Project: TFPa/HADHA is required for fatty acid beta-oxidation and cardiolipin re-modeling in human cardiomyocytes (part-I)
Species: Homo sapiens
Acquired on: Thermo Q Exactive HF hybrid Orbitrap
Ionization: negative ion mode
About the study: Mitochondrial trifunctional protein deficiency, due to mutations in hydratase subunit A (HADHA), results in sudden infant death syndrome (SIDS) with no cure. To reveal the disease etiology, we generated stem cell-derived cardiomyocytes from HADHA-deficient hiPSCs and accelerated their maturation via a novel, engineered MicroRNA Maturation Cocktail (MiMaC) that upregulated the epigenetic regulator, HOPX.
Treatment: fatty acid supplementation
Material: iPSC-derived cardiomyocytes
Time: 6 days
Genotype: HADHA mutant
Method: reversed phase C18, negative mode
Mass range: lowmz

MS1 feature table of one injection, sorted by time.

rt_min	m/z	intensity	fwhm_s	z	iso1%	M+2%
2.23	419.2391	6.3e5	4	-	-	-
2.23	120.0555	5.9e5	22	-	-	-
2.23	212.0171	8.1e5	4	-	-	-
2.23	533.4552	7.9e5	4	1	47	-
2.23	106.0398	6.0e5	20	-	-	-
2.23	413.2222	3.7e5	4	-	-	-
2.23	121.0395	3.2e5	14	-	-	-
2.23	313.1917	2.9e5	3	-	-	-
2.23	615.4584	2.7e5	3	-	-	-
2.23	136.0505	1.4e5	31	-	-	-
2.24	212.1283	5.6e5	5	-	-	-
2.24	353.2810	4.7e5	4	-	-	-
2.24	358.1513	4.5e5	4	-	-	-
2.24	144.0556	4.3e5	120	-	-	-
2.24	339.2150	3.5e5	3	-	-	-
2.24	351.2208	3.5e5	3	-	-	-
2.24	250.3720	1.4e5	3	-	-	-
2.25	118.0398	6.2e5	22	-	-	-
2.25	141.0001	4.5e5	8	-	-	-
2.25	212.0900	4.1e5	98	-	-	-
2.25	439.3065	3.2e5	2	-	-	-
2.25	148.0505	2.5e5	12	-	-	-
2.25	139.0058	2.4e5	3	-	-	-
2.25	141.0188	1.4e5	3	-	-	-
2.26	387.2518	2.7e5	3	-	-	-
2.26	124.0503	1.2e5	2	-	-	-
2.27	109.0395	4.5e5	54	-	-	-
2.27	107.0238	2.4e5	102	-	-	-
2.27	901.3656	1.8e5	4	1	69	-
2.28	145.0509	2.1e5	41	-	-	-
2.28	156.0557	1.7e5	10	-	-	-
2.28	370.2962	1.5e5	3	-	-	-
2.30	134.8935	4.4e5	10	-	-	-
2.30	121.9428	1.8e5	8	-	-	-
2.33	208.3522	1.5e5	5	-	-	-
2.33	116.9273	9.1e5	2	-	-	-
2.35	214.0797	4.8e5	8	-	-	-
2.35	243.9530	1.4e5	9	-	-	-
2.36	212.1346	4.3e5	5	-	-	-
2.36	212.9264	1.6e5	8	-	-	-
2.36	211.2279	1.4e5	5	-	-	-
2.37	143.9903	2.4e5	8	-	-	-
2.38	212.1302	7.3e5	12	-	-	-
2.38	212.0967	1.6e5	10	-	-	-
2.39	120.0555	4.3e5	4	-	-	-
2.39	375.2752	3.8e5	4	1	23	-
2.39	139.0059	1.4e5	5	-	-	-
2.39	464.3145	9.0e5	4	1	27	-
2.40	102.9307	1.7e5	6	-	-	-
2.41	365.2462	3.4e5	3	1	20	-
2.41	160.9729	1.8e5	6	-	-	-
2.42	115.9195	8.6e5	3	-	-	-
2.42	159.9746	6.9e5	6	-	-	-
2.42	270.9428	1.3e5	4	-	-	-
2.42	246.9812	3.7e5	6	-	-	-
2.42	181.0086	2.4e5	4	-	-	-
2.42	393.2953	2.1e5	5	-	-	-
2.42	204.9700	1.9e5	4	-	-	-
2.42	303.2331	1.8e5	10	-	-	-
2.42	135.0347	1.7e5	50	-	-	-
2.42	286.9738	1.6e5	6	-	-	-
2.42	114.9328	1.6e5	4	-	-	-
2.42	506.3776	1.3e5	6	-	-	-
2.43	244.0645	9.7e5	4	-	-	-
2.43	293.1759	6.6e5	4	-	-	-
2.43	613.5238	6.5e5	4	1	44	-
2.43	139.0059	6.4e5	4	-	-	-
2.43	311.1687	6.1e5	4	1	24	-
2.43	101.9325	6.0e5	6	-	-	-
2.43	184.0427	5.2e5	4	1	16	-
2.43	280.2646	5.0e5	4	-	-	-
2.43	117.9274	4.5e5	4	-	-	-
2.43	463.3284	4.1e5	6	1	24	-
2.43	201.0249	4.0e5	72	-	-	-
2.43	339.1988	3.8e5	4	-	-	-
2.43	220.0196	3.5e5	4	-	-	-
2.43	466.3001	2.4e5	3	-	-	-
2.43	403.2441	2.1e5	3	-	-	-
2.43	297.1530	1.9e5	2	-	-	-
2.43	159.9780	1.9e5	7	-	-	-
2.43	481.3310	1.9e5	3	1	36	-
2.43	158.9381	1.9e5	6	-	-	-
2.43	265.1480	1.9e5	3	-	-	-
2.43	345.0155	1.6e5	3	-	-	-
2.43	263.0125	1.6e5	3	-	-	-
2.43	223.0198	1.4e5	5	-	-	-
2.43	527.2578	1.4e5	3	-	-	-
2.44	349.2360	4.4e5	4	-	-	-
2.44	445.2550	4.1e5	4	1	28	-
2.44	212.0590	3.9e5	15	-	-	-
2.44	365.2311	3.5e5	3	-	-	-
2.44	377.2367	3.4e5	3	-	-	-
2.44	234.9755	3.2e5	52	-	-	-
2.44	317.2252	2.8e5	3	-	-	-
2.44	328.9843	2.4e5	5	-	-	-
2.44	433.3355	1.8e5	5	-	-	-
2.44	222.0167	1.7e5	4	-	-	-
2.44	431.2393	1.6e5	3	-	-	-
2.44	166.0321	1.5e5	5	-	-	-
2.44	269.0882	1.3e5	7	-	-	-
2.44	217.0388	1.3e5	4	-	-	-
2.45	327.2541	7.4e5	4	1	16	-
2.45	419.3202	1.6e5	6	-	-	-
2.45	563.5044	1.5e5	2	-	-	-
2.45	394.2631	6.7e5	5	1	23	-
2.45	505.3755	3.6e5	6	-	-	-
2.45	156.9801	3.2e5	7	-	-	-
2.45	491.3596	1.9e5	4	-	-	-
2.45	299.0061	1.9e5	7	-	-	-
2.46	425.2911	6.1e5	3	1	17	-
2.46	304.9398	1.6e5	5	-	-	-
2.46	133.0396	1.4e5	3	-	-	-
2.46	208.3518	1.4e5	12	-	-	-
2.46	305.0232	1.3e5	5	-	-	-
2.47	375.1848	4.2e5	7	1	33	-
2.47	449.3125	2.2e5	7	-	-	-
2.47	344.1354	1.9e5	4	-	-	-
2.48	134.8935	4.0e5	16	-	-	-
2.48	165.9781	1.7e5	3	-	-	-
2.49	119.9458	4.6e5	6	-	-	-
2.49	215.8984	1.4e5	11	-	-	-
2.51	116.9273	8.6e5	2	-	-	-
2.51	212.0851	8.6e5	83	-	-	-
2.51	375.2753	1.8e5	4	-	-	-
2.51	212.1002	1.2e5	4	-	-	-
2.52	389.2910	8.5e5	4	1	27	-
2.52	212.0190	7.2e5	9	-	-	-
2.52	212.0523	1.3e5	6	-	-	-
2.53	212.0590	3.3e5	3	-	-	-
2.54	120.0555	4.4e5	15	-	-	-
2.54	115.9195	4.7e5	3	-	-	-
2.54	105.0446	1.4e5	23	-	-	-
2.55	116.9273	9.8e5	5	-	-	-
2.55	465.3223	2.5e5	3	1	21	-
2.55	439.3067	2.3e5	3	-	-	-
2.55	212.9258	1.9e5	6	-	-	-
2.57	401.2909	1.0e6	4	1	25	-
2.57	115.9195	4.9e5	12	-	-	-
2.57	391.2627	3.5e5	4	1	30	23
2.57	212.1290	6.2e5	4	-	-	-
2.57	212.0155	5.5e5	4	-	-	-
2.58	119.9457	4.1e5	3	-	-	-
2.58	122.0347	2.0e5	2	-	-	-
2.59	211.2284	1.9e5	5	-	-	-
2.60	143.9904	2.6e5	28	-	-	-
2.60	319.2643	2.4e5	3	-	-	-
2.62	212.0214	4.1e5	5	-	-	-
2.65	118.0035	2.2e5	29	-	-	-
2.66	116.9273	9.6e5	8	-	-	-
2.66	117.0446	1.4e5	27	-	-	-
2.67	119.9458	4.6e5	4	-	-	-
2.67	131.0352	1.2e5	5	-	-	-
2.67	136.8906	1.2e5	15	-	-	-
2.68	212.0189	7.1e5	2	1	11	-
2.69	212.9242	1.9e5	3	-	-	-
2.69	208.3506	1.3e5	5	-	-	-
2.69	115.0290	1.2e5	10	-	-	-
2.70	401.2910	3.0e5	4	1	21	-
2.70	391.2640	1.2e5	2	-	-	-
2.71	127.0001	7.5e5	24	-	-	-
2.71	108.0191	1.3e5	28	-	-	-
2.72	212.1320	7.3e5	18	1	10	3
2.72	212.0967	1.6e5	7	-	-	-
2.73	212.0203	6.6e5	2	1	11	-
2.74	212.0590	3.3e5	16	-	-	-
2.74	222.9364	1.6e5	5	-	-	-
2.75	111.0188	1.4e5	44	-	-	-
2.76	212.9259	2.0e5	5	-	-	-
2.76	211.2282	1.9e5	4	-	-	-
2.76	457.1878	1.4e5	2	-	-	-
2.76	242.1760	2.6e5	3	-	-	-
2.77	212.1001	1.2e5	15	-	-	-
2.78	116.9273	9.6e5	3	-	-	-
2.78	122.0348	2.4e5	19	-	-	-
2.80	223.0279	1.0e6	3	-	-	-
2.80	241.0562	3.2e5	3	-	-	-
2.80	165.0400	1.5e5	3	-	-	-
2.80	224.0273	1.4e5	3	-	-	-
2.80	240.0582	4.1e5	4	-	-	-
2.80	581.1409	1.9e5	3	1	56	40
2.81	132.0192	5.0e5	170	-	-	-
2.81	212.1343	4.4e5	2	-	-	-
2.82	116.9273	8.9e5	4	-	-	-
2.82	156.0557	1.8e5	27	-	-	-
2.83	119.0239	3.3e5	42	-	-	-
2.83	100.8264	1.3e5	3	-	-	-
2.84	212.1300	7.9e5	5	-	-	-
2.84	112.9844	2.6e5	38	-	-	-
2.84	395.2954	2.0e5	3	-	-	-
2.85	215.8961	1.3e5	6	-	-	-
2.86	212.0210	5.1e5	4	-	-	-
2.87	118.9683	1.3e5	11	-	-	-
2.88	119.9458	5.2e5	20	-	-	-
2.88	212.0933	2.4e5	11	-	-	-
2.88	243.9530	1.7e5	27	-	-	-
2.89	211.2270	1.7e5	2	-	-	-
2.89	473.3064	1.2e5	3	-	-	-
2.90	121.9429	2.0e5	29	-	-	-
2.92	457.1882	3.3e5	3	-	-	-
2.92	242.1760	3.5e5	2	-	-	-
